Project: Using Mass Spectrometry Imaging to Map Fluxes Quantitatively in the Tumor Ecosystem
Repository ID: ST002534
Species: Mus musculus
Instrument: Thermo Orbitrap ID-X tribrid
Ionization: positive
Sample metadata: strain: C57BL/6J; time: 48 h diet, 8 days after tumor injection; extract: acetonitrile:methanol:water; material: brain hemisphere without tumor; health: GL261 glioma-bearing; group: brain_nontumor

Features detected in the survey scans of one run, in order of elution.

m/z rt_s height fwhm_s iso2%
612.690 823 3.0e3 16 -
216.925 823 2.8e3 14 -
146.165 823 2.8e3 39 -
100.039 823 2.5e3 38 -
160.181 823 2.2e3 24 -
452.731 823 2.2e3 14 -
388.774 823 2.1e3 12 -
121.086 825 9.5e3 30 -
406.743 825 9.0e3 20 -
88.076 825 6.3e3 10 -
80.049 825 6.2e3 16 -
542.715 825 5.6e3 16 -
564.697 825 4.9e3 14 -
188.070 825 4.1e3 31 -
424.715 825 3.5e3 10 -
162.009 825 2.9e3 32 -
642.671 825 2.4e3 14 -
504.759 827 9.9e3 16 -
352.775 827 5.7e3 22 -
157.028 827 4.4e3 12 -
96.044 827 3.3e3 16 -
468.801 827 3.2e3 14 -
408.741 827 3.2e3 20 -
350.806 827 3.1e3 12 -
544.713 827 2.9e3 14 -
155.070 827 2.8e3 24 -
428.847 829 1.8e4 16 -
466.803 829 1.3e4 14 -
526.741 829 8.0e3 12 -
112.051 829 6.4e3 14 -
139.018 829 4.2e3 10 -
506.757 829 3.2e3 14 -
430.845 829 2.8e3 8 -
548.722 829 2.7e3 8 -
372.800 829 2.2e3 18 -
528.739 829 2.2e3 16 -
214.927 831 4.1e4 28 -
296.847 831 1.9e4 10 -
488.785 831 1.2e4 12 -
158.958 831 1.1e4 26 -
